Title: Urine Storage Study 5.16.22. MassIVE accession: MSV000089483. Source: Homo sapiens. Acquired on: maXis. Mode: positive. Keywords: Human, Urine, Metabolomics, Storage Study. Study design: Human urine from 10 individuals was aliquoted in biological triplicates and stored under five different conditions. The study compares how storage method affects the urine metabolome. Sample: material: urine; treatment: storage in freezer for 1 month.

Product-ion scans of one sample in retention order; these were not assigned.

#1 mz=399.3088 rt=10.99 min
DOMINANT (above 40% of base peak): m/z 399.3080
INTERMEDIATE (10-40%): m/z 209.0795
MINOR (below 10%): m/z 107.0876, 121.0646, 123.0421, 137.0540, 165.0898, 177.0887, 179.0657, 195.1037, 197.0791, 223.0955, 267.1195, 269.1346

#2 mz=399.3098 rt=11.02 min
DOMINANT (above 40% of base peak): m/z 399.3102
INTERMEDIATE (10-40%): m/z 209.0779
MINOR (below 10%): m/z 121.0644, 123.0431, 195.0986, 197.0813, 207.1019, 237.1122, 255.1188, 271.1556

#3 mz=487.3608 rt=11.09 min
DOMINANT (above 40% of base peak): m/z 487.3633
MINOR (below 10%): m/z 123.0418, 137.0574, 179.0725, 181.0836, 193.0819, 197.0782, 211.0919, 485.2940

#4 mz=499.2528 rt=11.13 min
DOMINANT (above 40% of base peak): m/z 121.0616, 123.0432, 177.0897, 181.0868, 195.1001, 209.0772, 237.1131, 253.1030, 255.1193, 497.2650
INTERMEDIATE (10-40%): m/z 139.0739, 179.0716, 309.1666, 351.1768

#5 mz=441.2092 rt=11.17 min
DOMINANT (above 40% of base peak): m/z 121.0633, 123.0429, 137.0581, 193.0839, 197.0781, 255.1214
INTERMEDIATE (10-40%): m/z 89.0590, 139.0367, 183.0636, 195.0974, 237.1107, 267.1212, 295.1549, 439.2205

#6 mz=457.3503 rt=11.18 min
DOMINANT (above 40% of base peak): m/z 457.3513
INTERMEDIATE (10-40%): m/z 181.0812, 455.3329
MINOR (below 10%): m/z 121.0620, 123.0428, 139.0726, 153.0518, 193.0843, 209.0777, 211.0939, 221.1149, 225.1467, 239.0893, 267.1201

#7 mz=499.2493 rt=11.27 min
DOMINANT (above 40% of base peak): m/z 123.0415, 197.0791
INTERMEDIATE (10-40%): m/z 137.0580, 163.0749, 165.0542, 181.0847, 183.0627, 209.0779, 223.0954, 225.0749, 235.1272, 255.1203, 497.2352, 499.2435

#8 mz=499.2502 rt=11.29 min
DOMINANT (above 40% of base peak): m/z 123.0415, 124.0482, 165.0551, 181.0842, 197.0795, 221.1182, 237.1083, 255.1218, 265.1073, 283.1118, 293.1755
INTERMEDIATE (10-40%): m/z 133.0904, 223.0928, 293.1505

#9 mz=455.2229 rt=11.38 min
DOMINANT (above 40% of base peak): m/z 121.0618, 123.0406, 163.0714, 179.0693, 197.0784, 209.0812, 237.1086, 267.1219
INTERMEDIATE (10-40%): m/z 137.0561, 181.0824, 193.0833, 211.0926, 249.1065, 281.0995

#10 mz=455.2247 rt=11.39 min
DOMINANT (above 40% of base peak): m/z 123.0419, 137.0580, 179.0660, 181.0867, 193.0866, 195.0993, 197.0778, 209.0795, 223.0965, 267.1176, 295.1530, 455.2229
INTERMEDIATE (10-40%): m/z 165.0500, 211.0882

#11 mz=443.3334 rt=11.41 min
DOMINANT (above 40% of base peak): m/z 443.3335
INTERMEDIATE (10-40%): m/z 123.0416
MINOR (below 10%): m/z 121.0630, 137.0565, 181.0838, 193.0826, 195.0973, 197.0760, 223.0897, 237.1059, 255.1241

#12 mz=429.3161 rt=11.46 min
DOMINANT (above 40% of base peak): m/z 429.3182
MINOR (below 10%): m/z 123.0428, 137.0584, 181.0796, 207.0968, 223.0975, 261.1387, 283.1176, 427.2950

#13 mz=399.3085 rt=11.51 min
DOMINANT (above 40% of base peak): m/z 399.3094
MINOR (below 10%): m/z 121.0606, 123.0418, 207.0965, 209.0817, 237.1087

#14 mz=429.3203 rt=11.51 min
DOMINANT (above 40% of base peak): m/z 429.3186
MINOR (below 10%): m/z 179.1022, 223.0960

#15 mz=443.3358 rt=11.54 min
DOMINANT (above 40% of base peak): m/z 443.3361
INTERMEDIATE (10-40%): m/z 123.0419
MINOR (below 10%): m/z 121.0647, 179.0712, 181.0826, 197.0818, 225.0764, 237.1116, 255.1187, 261.1382, 295.1541, 367.1797, 399.2483, 441.2303

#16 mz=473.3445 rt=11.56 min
DOMINANT (above 40% of base peak): m/z 473.3450
INTERMEDIATE (10-40%): m/z 181.0835
MINOR (below 10%): m/z 124.0446, 137.0556, 193.0880, 197.0796, 209.0776, 237.1086, 255.1216, 279.1210, 471.2836, 471.3535

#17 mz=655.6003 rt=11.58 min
DOMINANT (above 40% of base peak): m/z 655.5997
MINOR (below 10%): m/z 125.0226, 137.0587, 177.0942, 179.1088, 197.0807, 209.0752, 235.1316, 253.1430, 267.0839, 295.1562, 313.1622, 323.1443, 653.5804

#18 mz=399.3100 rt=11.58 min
DOMINANT (above 40% of base peak): m/z 399.3085
MINOR (below 10%): m/z 121.0613, 183.0626, 197.0836, 209.0795, 237.1126, 255.1222, 255.1543, 256.1307, 267.1227

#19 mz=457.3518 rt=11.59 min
DOMINANT (above 40% of base peak): m/z 457.3506
INTERMEDIATE (10-40%): m/z 123.0411
MINOR (below 10%): m/z 138.0660, 179.1033, 181.0835, 183.0587, 195.1012, 197.0813, 237.1127, 267.1236, 269.1398, 295.1511, 323.1445

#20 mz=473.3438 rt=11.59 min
DOMINANT (above 40% of base peak): m/z 473.3452
INTERMEDIATE (10-40%): m/z 123.0423
MINOR (below 10%): m/z 137.0558, 197.0786, 209.0805, 251.1281, 415.3053, 471.3455

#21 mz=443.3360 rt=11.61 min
DOMINANT (above 40% of base peak): m/z 443.3348
MINOR (below 10%): m/z 121.0645, 123.0423, 138.0667, 197.0809, 221.0794, 237.1084, 255.1221

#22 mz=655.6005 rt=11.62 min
DOMINANT (above 40% of base peak): m/z 655.6006
INTERMEDIATE (10-40%): m/z 181.0844, 195.1008, 223.0995
MINOR (below 10%): m/z 123.0401, 140.0814, 165.0511, 237.1146, 253.1067, 253.1433, 267.1194, 337.1683, 365.1967, 653.3239

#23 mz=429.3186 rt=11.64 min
DOMINANT (above 40% of base peak): m/z 429.3208
INTERMEDIATE (10-40%): m/z 123.0423, 209.0787
MINOR (below 10%): m/z 124.0471, 197.0818, 237.1093, 255.1190, 427.3043

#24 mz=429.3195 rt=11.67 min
DOMINANT (above 40% of base peak): m/z 429.3185
MINOR (below 10%): m/z 251.1254, 269.1163, 427.3081

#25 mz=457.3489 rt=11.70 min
DOMINANT (above 40% of base peak): m/z 457.3500
INTERMEDIATE (10-40%): m/z 123.0415
MINOR (below 10%): m/z 137.0550, 164.0813, 179.0677, 181.0820, 183.0630, 195.1004, 197.0794, 209.0758, 237.0968, 255.1235, 311.1494, 455.2245

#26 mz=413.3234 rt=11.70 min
DOMINANT (above 40% of base peak): m/z 413.3228
MINOR (below 10%): m/z 123.0402, 163.0753, 181.0840, 209.0767, 223.0942, 237.1045, 411.1996

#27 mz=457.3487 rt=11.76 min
DOMINANT (above 40% of base peak): m/z 457.3479
INTERMEDIATE (10-40%): m/z 123.0439, 137.0579, 209.0786, 237.1092
MINOR (below 10%): m/z 165.0520, 179.1065, 197.0798, 211.0916, 223.0955, 255.1205, 325.1643

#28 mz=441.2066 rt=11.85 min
DOMINANT (above 40% of base peak): m/z 123.0433, 181.0848, 195.0979
INTERMEDIATE (10-40%): m/z 137.0596, 163.0686, 197.0774, 209.0775, 237.1100, 251.0912, 253.1425, 255.1175, 295.1536, 311.1459, 439.2314

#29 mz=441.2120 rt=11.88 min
DOMINANT (above 40% of base peak): m/z 121.0625, 123.0409, 137.0579, 197.0759, 237.1080
INTERMEDIATE (10-40%): m/z 179.0701, 181.0838, 193.0827, 195.0965, 209.0783, 235.1311, 251.1271, 267.1193, 439.2332

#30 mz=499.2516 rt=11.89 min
DOMINANT (above 40% of base peak): m/z 123.0422, 137.0607, 179.1082, 195.0996, 223.0962, 311.1468, 499.2476
INTERMEDIATE (10-40%): m/z 125.0201, 165.0523, 193.0850, 237.1112, 251.1271, 253.1072, 295.1512
